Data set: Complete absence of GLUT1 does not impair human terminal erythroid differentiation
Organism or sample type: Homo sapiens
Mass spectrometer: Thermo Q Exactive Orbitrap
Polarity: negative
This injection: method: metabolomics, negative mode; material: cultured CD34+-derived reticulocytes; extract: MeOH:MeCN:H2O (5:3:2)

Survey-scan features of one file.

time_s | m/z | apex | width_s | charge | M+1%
46 | 290.9486 | 3.2e3 | 4 | - | -
47 | 220.9650 | 6.5e4 | 10 | - | -
47 | 288.9529 | 5.6e4 | 9 | - | -
47 | 370.9558 | 1.8e4 | 8 | - | -
47 | 438.8860 | 1.7e4 | 8 | - | -
47 | 356.9403 | 1.7e4 | 8 | - | -
47 | 506.8731 | 1.7e4 | 8 | - | -
47 | 236.9391 | 1.6e4 | 11 | - | -
47 | 384.9147 | 1.6e4 | 12 | - | -
47 | 372.9142 | 1.3e4 | 8 | - | -
47 | 452.9018 | 1.3e4 | 8 | - | -
47 | 490.8994 | 1.3e4 | 7 | - | -
47 | 386.9298 | 1.1e4 | 8 | - | -
47 | 358.9116 | 1.1e4 | 10 | - | -
47 | 604.8502 | 1.0e4 | 7 | - | -
47 | 642.8491 | 9.8e3 | 4 | - | -
47 | 564.8317 | 9.7e3 | 7 | - | -
47 | 512.8180 | 7.4e3 | 7 | - | -
47 | 346.9111 | 7.2e3 | 8 | - | -
47 | 468.8756 | 6.8e3 | 8 | - | -
47 | 614.8538 | 6.7e3 | 6 | - | -
47 | 198.0876 | 6.7e3 | 4 | - | -
47 | 482.8661 | 6.3e3 | 6 | - | -
47 | 548.8581 | 6.0e3 | 5 | - | -
47 | 662.8081 | 5.5e3 | 4 | - | -
47 | 307.0840 | 5.4e3 | 4 | - | -
47 | 648.7943 | 4.9e3 | 6 | - | -
47 | 456.8756 | 4.8e3 | 6 | - | -
47 | 414.8792 | 4.7e3 | 8 | - | -
47 | 552.8111 | 4.4e3 | 6 | - | -
47 | 576.8558 | 4.4e3 | 5 | - | -
47 | 172.0219 | 4.4e3 | 6 | - | -
47 | 388.8882 | 4.3e3 | 7 | - | -
47 | 630.8281 | 4.0e3 | 5 | - | -
47 | 508.8683 | 4.0e3 | 13 | - | -
47 | 620.7984 | 3.8e3 | 3 | - | -
47 | 278.9240 | 2.6e4 | 8 | - | -
47 | 370.8985 | 2.5e4 | 10 | - | -
47 | 344.8957 | 2.3e4 | 7 | - | -
47 | 210.9361 | 2.0e4 | 9 | - | -
47 | 422.9121 | 2.0e4 | 7 | - | -
47 | 138.0547 | 9.9e3 | 4 | - | -
47 | 294.8978 | 9.1e3 | 8 | - | -
47 | 454.8600 | 8.9e3 | 10 | - | -
47 | 440.9015 | 8.1e3 | 6 | - | -
47 | 250.9548 | 7.9e3 | 7 | - | -
47 | 546.8657 | 7.5e3 | 7 | - | -
47 | 212.9331 | 6.8e3 | 7 | - | -
47 | 644.8445 | 5.1e3 | 4 | - | -
47 | 444.8312 | 4.8e3 | 7 | - | -
47 | 606.8095 | 3.6e3 | 3 | - | -
47 | 604.8249 | 3.4e3 | 5 | - | -
47 | 514.8152 | 3.1e3 | 5 | - | -
48 | 280.9209 | 9.8e3 | 9 | - | -
48 | 180.0655 | 9.3e3 | 4 | - | -
48 | 270.9002 | 9.2e3 | 14 | - | -
48 | 362.8854 | 5.9e3 | 6 | - | -
48 | 350.8411 | 3.3e3 | 4 | - | -
48 | 418.8295 | 3.2e3 | 6 | - | -
48 | 142.0496 | 3.2e3 | 4 | - | -
49 | 354.9247 | 5.0e4 | 9 | - | -
49 | 130.0860 | 3.7e4 | 6 | - | -
49 | 300.9528 | 2.6e4 | 14 | - | -
49 | 304.9268 | 2.1e4 | 9 | - | -
49 | 316.9270 | 1.4e4 | 16 | - | -
49 | 478.8782 | 1.0e4 | 7 | - | -
49 | 394.9171 | 9.4e3 | 9 | - | -
49 | 128.9791 | 8.5e3 | 12 | - | -
49 | 130.9562 | 7.9e3 | 14 | - | -
49 | 327.0607 | 7.6e3 | 12 | - | -
49 | 566.8279 | 6.3e3 | 6 | - | -
49 | 400.8623 | 6.3e3 | 9 | - | -
49 | 560.8816 | 6.3e3 | 9 | - | -
49 | 498.8413 | 5.9e3 | 7 | - | -
49 | 492.8941 | 5.8e3 | 8 | - | -
49 | 536.8379 | 5.7e3 | 6 | - | -
49 | 362.8670 | 5.6e3 | 8 | - | -
49 | 338.8877 | 5.5e3 | 10 | - | -
49 | 400.8883 | 5.0e3 | 11 | - | -
49 | 424.9068 | 4.7e3 | 11 | - | -
49 | 334.8671 | 4.6e3 | 6 | - | -
49 | 430.8536 | 4.4e3 | 9 | - | -
49 | 476.9202 | 4.4e3 | 9 | - | -
49 | 486.8170 | 4.3e3 | 3 | - | -
49 | 560.8238 | 4.2e3 | 11 | - | -
49 | 219.9528 | 4.0e3 | 11 | - | -
49 | 402.8569 | 3.5e3 | 4 | - | -
49 | 286.9374 | 5.9e4 | 11 | 1 | 5
49 | 152.9769 | 4.0e4 | 16 | - | -
49 | 302.9112 | 2.8e4 | 14 | - | -
49 | 276.9082 | 2.2e4 | 11 | - | -
49 | 210.9175 | 1.1e4 | 11 | - | -
49 | 290.9240 | 8.5e3 | 14 | - | -
49 | 374.8856 | 7.3e3 | 8 | - | -
49 | 198.8915 | 6.8e3 | 10 | - | -
49 | 320.9008 | 6.0e3 | 11 | - | -
49 | 226.9102 | 5.6e3 | 9 | - | -
49 | 442.8728 | 5.3e3 | 9 | - | -
49 | 562.8399 | 5.0e3 | 7 | - | -
49 | 534.8208 | 4.6e3 | 7 | - | -
49 | 452.8759 | 4.6e3 | 5 | - | -
49 | 530.8917 | 4.4e3 | 7 | - | -
49 | 268.8766 | 4.0e3 | 8 | - | -
49 | 390.8596 | 2.8e3 | 6 | - | -
49 | 618.7831 | 2.6e3 | 6 | - | -
50 | 326.9298 | 1.7e4 | 11 | - | -
50 | 292.8824 | 1.3e4 | 10 | - | -
50 | 360.8698 | 1.1e4 | 9 | - | -
50 | 386.8728 | 7.8e3 | 11 | - | -
50 | 346.8925 | 7.0e3 | 9 | - | -
50 | 316.9009 | 7.0e3 | 10 | - | -
50 | 266.8791 | 6.5e3 | 8 | - | -
50 | 306.8979 | 5.6e3 | 13 | - | -
50 | 544.8499 | 5.1e3 | 8 | - | -
50 | 384.8885 | 4.6e3 | 9 | - | -
50 | 494.8525 | 4.6e3 | 7 | - | -
50 | 260.8713 | 3.4e3 | 7 | - | -
50 | 232.9440 | 2.9e3 | 13 | - | -
50 | 129.9744 | 1.6e4 | 17 | - | -
50 | 342.9036 | 1.1e4 | 12 | - | -
50 | 318.8850 | 9.4e3 | 17 | - | -
50 | 462.9048 | 6.3e3 | 10 | - | -
50 | 468.8497 | 5.9e3 | 5 | - | -
50 | 376.8438 | 4.3e3 | 11 | - | -
50 | 275.0473 | 3.1e3 | 15 | - | -
50 | 366.1088 | 2.5e3 | 9 | - | -
50 | 320.0621 | 2.4e3 | 6 | - | -
51 | 248.9133 | 1.3e4 | 11 | - | -
51 | 278.9053 | 8.6e3 | 11 | - | -
51 | 200.8886 | 6.7e3 | 9 | - | -
51 | 250.9104 | 4.6e3 | 8 | - | -
51 | 398.8467 | 4.2e3 | 8 | - | -
51 | 458.8469 | 3.1e3 | 4 | - | -
51 | 317.0320 | 2.8e3 | 6 | - | -
51 | 254.8585 | 2.8e3 | 18 | - | -
51 | 348.8487 | 2.7e3 | 4 | - | -
51 | 208.9204 | 2.9e4 | 10 | - | -
51 | 258.9422 | 2.6e4 | 17 | - | -
51 | 274.9164 | 1.5e4 | 18 | - | -
51 | 224.8945 | 1.3e4 | 12 | - | -
51 | 367.1052 | 9.8e3 | 9 | - | -
51 | 154.9270 | 9.6e3 | 19 | - | -
51 | 410.8912 | 8.3e3 | 12 | - | -
51 | 294.8796 | 5.8e3 | 9 | - | -
51 | 356.9195 | 5.7e3 | 15 | - | -
51 | 408.9328 | 5.4e3 | 10 | - | -
51 | 426.8650 | 5.1e3 | 10 | - | -
51 | 238.8844 | 4.9e3 | 10 | - | -
51 | 308.8564 | 4.1e3 | 8 | - | -
51 | 166.0498 | 4.1e3 | 7 | - | -
51 | 214.8656 | 3.9e3 | 12 | - | -
51 | 492.8368 | 3.2e3 | 7 | - | -
51 | 516.8550 | 3.2e3 | 7 | - | -
52 | 234.9234 | 4.1e4 | 20 | - | -
52 | 232.9651 | 2.7e4 | 24 | - | -
52 | 74.9603 | 1.5e4 | 21 | - | -
52 | 142.9480 | 7.0e3 | 10 | - | -
52 | 290.8903 | 6.4e3 | 13 | - | -
52 | 476.8627 | 4.7e3 | 12 | - | -
52 | 406.9173 | 4.4e3 | 8 | - | -
52 | 184.9150 | 4.0e3 | 21 | - | -
52 | 269.0878 | 3.8e3 | 4 | - | -
52 | 314.8854 | 3.7e3 | 8 | - | -
52 | 252.9132 | 3.4e3 | 11 | - | -
52 | 330.9165 | 3.4e3 | 10 | - | -
52 | 466.8338 | 3.4e3 | 10 | - | -
52 | 110.8975 | 3.4e3 | 17 | - | -
52 | 240.8815 | 2.9e3 | 8 | - | -
52 | 103.9587 | 2.8e3 | 4 | - | -
52 | 584.8433 | 2.4e3 | 3 | - | -
52 | 280.8613 | 2.2e3 | 17 | - | -
52 | 224.9333 | 2.8e3 | 17 | - | -
52 | 448.8681 | 2.7e3 | 15 | - | -
52 | 104.0338 | 2.3e3 | 3 | - | -
53 | 180.9252 | 1.6e4 | 21 | - | -
53 | 324.9141 | 8.3e3 | 15 | - | -
53 | 340.9453 | 7.2e3 | 12 | - | -
53 | 148.9789 | 3.0e3 | 3 | - | -
53 | 259.0732 | 1.6e4 | 18 | - | -
53 | 248.9393 | 1.3e4 | 24 | - | -
53 | 250.8975 | 8.9e3 | 18 | - | -
53 | 408.8753 | 8.8e3 | 12 | - | -
53 | 505.9882 | 7.6e3 | 44 | - | -
53 | 392.9016 | 6.1e3 | 11 | - | -
53 | 108.9005 | 5.8e3 | 15 | - | -
53 | 332.8749 | 5.4e3 | 11 | - | -
53 | 358.8777 | 5.3e3 | 14 | - | -
53 | 76.9573 | 5.0e3 | 24 | - | -
53 | 144.9532 | 4.1e3 | 5 | - | -
53 | 527.9701 | 3.4e3 | 18 | - | -
53 | 274.8857 | 3.0e3 | 21 | - | -
53 | 87.0436 | 1.8e3 | 4 | - | -
54 | 222.9363 | 6.7e3 | 27 | - | -
54 | 182.9223 | 5.2e3 | 20 | - | -
54 | 167.0428 | 2.7e3 | 8 | - | -
54 | 330.8592 | 4.9e3 | 15 | - | -
54 | 332.9011 | 4.7e3 | 15 | - | -
54 | 226.9311 | 2.7e3 | 14 | - | -
55 | 296.9192 | 4.6e3 | 21 | - | -
55 | 190.9541 | 4.5e4 | 26 | - | -
